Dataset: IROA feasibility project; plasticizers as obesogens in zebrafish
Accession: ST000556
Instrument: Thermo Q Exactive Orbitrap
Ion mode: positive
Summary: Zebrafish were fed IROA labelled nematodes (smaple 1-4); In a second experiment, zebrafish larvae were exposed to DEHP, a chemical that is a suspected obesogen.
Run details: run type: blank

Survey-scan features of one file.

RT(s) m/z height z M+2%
295 79.520 6.9e4 - -
295 143.054 3.3e4 - -
296 205.997 2.6e4 - -
296 125.965 2.0e4 - -
296 152.997 3.0e4 - -
297 138.986 1.0e5 - -
297 102.535 2.5e4 - -
297 82.022 1.8e4 - -
297 105.003 5.2e4 - -
297 146.960 2.1e4 - -
297 149.940 2.0e4 - -
298 88.076 1.2e5 - -
299 151.994 2.8e4 - -
300 218.958 1.8e4 - -
300 102.535 2.4e4 - -
301 118.963 1.9e4 - -
301 97.008 4.0e4 - -
301 200.947 2.3e4 - -
301 142.959 2.3e4 - -
301 106.992 5.3e4 - -
301 118.942 3.4e4 - -
301 125.965 1.8e4 - -
301 94.521 1.6e4 - -
303 115.039 1.7e4 - -
305 121.072 1.1e5 - -
305 115.970 2.0e4 - -
305 142.962 4.7e4 - -
305 102.535 2.2e4 - -
305 136.931 2.7e4 - -
305 85.028 2.6e4 - -
306 166.986 7.7e4 - -
306 142.959 2.0e4 - -
307 203.959 2.0e4 - -
307 82.022 2.0e4 - -
308 164.970 2.7e4 - -
308 88.076 1.2e5 - -
309 125.965 2.1e4 - -
309 102.535 2.6e4 - -
309 103.061 1.8e4 - -
313 158.972 3.1e4 - -
313 98.955 2.6e4 - -
313 99.506 2.3e4 - -
314 102.535 3.8e4 - -
314 104.523 3.1e4 - -
314 102.020 2.6e4 - -
314 85.028 2.8e4 - -
315 256.907 2.0e4 - -
316 79.520 7.2e4 - -
316 135.945 3.3e4 - -
316 117.091 1.6e4 - -
317 132.998 1.9e4 - -
317 102.535 2.6e4 - -
317 123.014 1.7e4 - -
318 89.025 1.6e4 - -
319 115.039 1.7e4 - -
319 192.965 1.8e4 - -
320 176.981 1.9e4 - -
321 167.977 1.2e5 - -
321 102.535 2.3e4 - -
323 82.022 1.6e4 - -
324 117.980 1.8e4 - -
324 200.972 6.7e4 - -
324 103.061 1.9e4 - -
324 79.520 8.9e4 - -
324 104.523 4.3e4 - -
324 102.535 3.8e4 - -
324 102.021 2.9e4 - -
324 93.015 2.8e4 - -
324 113.529 1.7e4 - -
325 136.995 1.6e4 - -
326 174.025 1.9e4 - -
327 88.076 1.2e5 - -
329 179.493 1.7e4 - -
330 119.089 6.4e4 - -
333 88.076 1.2e5 - -
334 125.965 1.7e4 - -
334 101.034 3.0e4 - -
335 142.962 4.6e4 - -
335 103.061 1.9e4 - -
336 82.537 8.2e4 - -
336 88.076 1.2e5 - -
337 90.504 3.2e4 - -
337 187.986 9.4e4 - -
338 103.061 2.0e4 - -
339 181.987 1.9e4 - -
340 125.965 1.7e4 - -
340 82.022 2.1e4 - -
342 188.979 1.8e4 - -
342 79.520 7.7e4 - -
342 126.027 4.8e4 - -
342 153.033 2.7e4 - -
342 152.036 2.4e4 - -
343 88.076 1.1e5 - -
344 79.520 7.0e4 - -
346 90.977 8.6e4 - -
346 88.076 1.2e5 - -
346 80.016 1.6e4 - -
347 90.503 3.8e4 - -
347 211.002 5.7e4 - -
348 93.055 1.6e4 - -
349 167.998 2.2e4 - -
349 83.037 3.6e4 - -
351 83.037 4.0e4 - -
352 89.507 3.1e4 - -
352 70.514 2.6e4 - -
353 195.968 1.0e5 - -
353 99.506 2.8e4 - -
354 88.076 1.3e5 - -
354 81.014 4.9e4 - -
354 129.051 3.8e4 - -
354 106.050 1.7e4 - -
355 79.520 8.0e4 - -
356 134.045 1.2e5 - -
356 83.536 6.0e4 - -
356 82.022 4.0e4 - -
356 99.556 2.8e4 - -
357 107.033 3.8e4 - -
357 96.526 2.9e4 - -
358 88.076 1.2e5 1 -
358 103.061 2.1e4 - -
359 99.526 2.7e4 - -
360 175.090 1.8e4 - -
361 224.127 5.1e4 1 -
361 75.055 4.8e4 - -
361 104.523 3.8e4 - -
361 91.058 1.9e4 - -
361 88.076 1.3e5 1 -
362 83.536 6.1e4 - -
362 77.999 3.9e4 - -
364 70.514 3.3e4 - -
365 157.083 9.5e4 1 -
365 83.037 5.3e4 - -
368 83.037 5.1e4 - -
369 82.022 5.0e4 - -
369 102.006 1.6e4 - -
370 109.022 1.7e4 - -
370 80.016 1.7e4 - -
371 70.514 3.0e4 - -
371 88.521 5.4e4 - -
371 77.998 4.9e4 - -
372 155.986 3.6e4 - -
372 147.076 2.5e4 - -
372 199.996 1.9e4 - -
373 156.102 3.5e4 - -
373 195.110 2.7e4 - -
373 173.128 2.1e4 - -
373 98.071 1.7e4 - -
374 83.037 5.8e4 - -
374 77.999 5.1e4 - -
376 90.503 5.3e4 - -
376 166.086 2.0e4 - -
376 108.081 2.6e4 - -
376 111.968 2.3e4 - -
376 132.085 1.6e4 - -
377 129.066 8.8e4 - -
377 202.179 4.8e4 - -
377 103.131 2.5e4 - -
377 142.962 1.6e4 - -
378 76.039 5.1e4 - -
378 103.061 1.7e4 - -
378 102.055 7.3e4 - -
378 161.002 6.8e4 - -
378 163.997 4.5e4 - -
378 133.097 3.5e4 - -
378 103.086 1.8e4 - -
379 109.515 2.4e4 - -
379 103.061 1.6e4 - -
380 173.078 3.6e4 - -
380 70.514 3.5e4 - -
380 133.061 2.0e4 - -
380 164.994 7.5e4 - -
380 172.108 1.8e4 - -
381 90.550 5.0e4 - -
381 93.024 1.9e4 - -
382 162.002 5.8e4 - -
382 77.998 5.0e4 - -
383 99.055 9.7e4 - -
383 83.536 7.7e4 - -
383 103.061 1.7e4 - -
383 198.112 1.7e4 - -
384 121.971 2.8e4 - -
385 83.037 6.0e4 - -
385 182.118 2.4e4 - -
386 123.048 2.2e4 - -
386 102.007 1.9e4 - -
386 99.014 1.1e5 - -
386 90.504 5.6e4 - -
387 79.520 6.5e4 - -
387 99.558 2.6e4 - -
387 111.522 2.0e4 - -
387 77.998 5.5e4 - -
388 143.039 1.3e5 - -
388 70.514 3.5e4 - -
388 167.129 2.5e4 - -
389 126.103 3.7e4 - -
389 111.091 3.4e4 - -
389 186.129 4.6e4 - -
389 165.113 3.9e4 - -
390 370.245 5.4e4 1 -
390 115.964 2.7e4 - -
390 104.008 2.4e4 - -
390 108.536 8.2e4 - -
390 108.518 6.4e4 - -
390 128.006 3.1e4 - -
390 91.542 2.3e4 - -
390 103.526 2.1e4 - -
390 109.034 1.6e4 - -
391 87.092 5.8e4 - -
391 85.076 1.1e5 - -
391 113.107 2.1e4 - -
391 174.976 1.6e4 - -
392 150.091 2.5e4 - -
392 111.522 2.2e4 - -
392 105.531 2.0e4 - -
392 114.128 2.0e4 - -
392 140.107 8.9e4 1 -
392 113.071 2.7e4 - -
393 87.004 4.5e4 - -
393 89.507 1.2e5 - -
393 89.035 7.1e4 - -
393 159.963 1.6e4 - -
395 119.001 7.9e4 - -
395 90.550 5.6e4 - -
395 99.558 2.2e4 - -
395 77.998 6.4e4 - -
396 70.514 2.7e4 - -
396 89.071 2.4e4 - -
396 140.082 1.6e4 - -
396 117.066 2.1e4 - -
397 139.073 1.9e4 - -
397 99.080 1.8e4 - -
397 89.507 1.1e5 - -
397 70.514 3.5e4 - -
398 184.485 2.6e4 - -
398 135.044 1.6e4 - -
398 216.099 3.6e4 - -
398 77.998 5.2e4 - -
398 124.037 4.3e4 - -
398 93.024 1.9e4 - -
399 100.039 2.6e4 - -
399 217.104 1.2e5 - -
399 240.179 2.6e4 - -
400 97.515 1.1e5 - -
400 190.993 7.9e4 - -
400 83.037 6.2e4 - -
400 166.122 5.1e4 - -
402 83.536 8.3e4 - -
403 100.014 2.4e4 - -
404 102.013 2.0e4 - -
404 102.008 1.6e4 - -
404 82.022 7.0e4 - -
404 83.037 5.9e4 - -
404 123.048 5.4e4 - -
404 83.517 2.7e4 - -
404 77.998 6.0e4 - -
404 90.506 3.5e4 - -
404 101.509 2.5e4 - -
405 70.514 3.8e4 - -
405 234.123 9.0e4 1 -
406 77.998 5.1e4 - -
406 100.076 3.9e4 - -
407 83.037 6.4e4 - -
407 128.118 4.1e4 - -
407 100.039 2.2e4 - -
408 130.097 2.8e4 - -
408 146.038 1.9e4 - -
408 199.029 1.9e4 - -
409 180.159 2.9e4 - -
410 152.128 1.6e4 - -
410 77.998 5.7e4 - -
411 73.532 4.3e4 - -
411 187.094 1.9e4 - -
412 90.550 6.2e4 - -
412 77.998 5.6e4 - -
412 90.507 3.7e4 - -
412 236.127 2.0e4 - -
413 154.990 8.3e4 - -
413 90.548 6.9e4 - -
413 83.037 6.8e4 - -
414 122.096 9.1e4 1 -
414 97.991 7.2e4 - -
414 97.534 2.6e4 - -
415 103.032 3.5e4 - -
415 210.112 1.1e5 - -
415 289.176 2.4e4 - -
416 82.022 8.0e4 - -
416 102.008 2.7e4 - -
416 183.099 2.6e4 - -
416 143.106 2.1e4 - -
417 103.061 1.9e4 - -
418 123.049 6.2e4 - -
418 137.096 2.0e4 - -
418 102.013 1.7e4 - -
418 77.998 5.6e4 - -
418 222.112 2.0e4 - -
418 90.506 4.6e4 - -
419 118.984 2.6e4 - -
422 99.526 2.5e4 - -
423 83.536 7.9e4 - -
423 218.984 5.8e4 - -
423 129.054 2.8e4 - -
423 100.039 2.1e4 - -
423 130.065 3.3e4 - -
423 179.126 2.9e4 - -
424 82.022 1.0e5 - -
424 91.524 9.1e4 - -
424 111.044 2.9e4 - -
424 70.514 3.8e4 - -
424 230.140 2.4e4 - -
425 261.129 1.3e5 1 -
425 256.174 6.9e4 1 -
425 136.073 5.2e4 - -
425 284.205 4.5e4 - -
425 139.052 1.8e4 - -
426 208.133 1.0e5 1 -
426 214.133 1.7e4 - -
426 113.060 4.5e4 - -
426 70.514 3.1e4 - -
427 91.504 2.2e4 - -
428 102.008 2.7e4 - -
428 83.037 5.6e4 - -
429 79.520 5.4e4 - -
430 74.060 1.1e5 - -
430 236.127 1.8e4 - -
431 153.091 1.7e4 - -
431 83.037 6.1e4 - -
431 129.054 2.8e4 - -
432 211.094 3.4e4 - -
432 81.014 3.2e4 - -
432 275.109 3.2e4 - -
432 270.154 1.8e4 - -
432 289.177 1.7e4 - -
433 90.550 6.8e4 - -
434 73.532 4.8e4 - -
434 99.506 2.2e4 - -
434 141.091 4.8e4 - -
434 90.507 4.3e4 - -
434 129.054 3.1e4 - -
434 99.558 2.2e4 - -
435 181.084 5.1e4 - -
435 90.507 4.6e4 - -
435 102.060 3.6e4 - -
436 83.037 6.3e4 - -
436 117.934 1.9e4 - -
436 70.514 4.0e4 - -
436 134.036 3.0e4 - -
436 122.528 2.5e4 - -
436 131.533 1.7e4 - -
437 83.536 7.7e4 - -
437 81.014 3.4e4 - -
437 100.039 1.8e4 - -
437 353.219 4.6e4 - -
437 129.055 3.3e4 - -
437 156.600 2.1e4 - -
437 177.113 7.4e4 2 -
438 102.509 2.8e4 - -
438 99.506 1.9e4 - -
440 83.037 5.4e4 - -
440 328.233 3.0e4 - -
440 102.009 2.0e4 - -
440 305.156 1.1e5 1 -
440 82.022 1.0e5 - -
440 283.174 9.9e4 1 -
440 102.061 3.8e4 - -
440 161.064 2.9e4 - -
440 167.107 1.6e4 - -
441 91.524 9.4e4 - -
441 92.023 2.1e4 - -
441 173.030 6.2e4 - -
441 77.998 4.8e4 - -
442 83.037 5.0e4 - -
442 102.006 3.6e4 - -
442 145.985 1.8e4 - -
442 103.955 2.0e4 - -
443 199.128 4.0e4 - -
443 121.966 2.5e4 - -
444 90.550 4.2e4 - -
444 225.109 7.6e4 - -
444 90.503 7.4e4 - -
444 83.037 6.5e4 - -
444 78.999 1.6e4 - -
444 198.120 4.3e4 - -
445 83.536 7.7e4 - -
445 77.999 5.3e4 - -
445 302.195 4.7e4 - -
445 82.019 1.8e4 - -
445 90.507 4.9e4 - -
446 102.063 3.2e4 - -
447 206.135 2.1e4 - -
447 100.011 2.1e4 - -
447 314.179 4.3e4 - -
447 70.514 3.8e4 - -
447 99.557 2.6e4 - -
447 319.136 3.6e4 - -
447 297.154 1.8e4 - -
448 198.621 1.8e4 - -
448 90.504 7.3e4 - -
448 102.007 3.9e4 - -
448 77.999 5.0e4 - -
448 117.102 2.2e4 - -
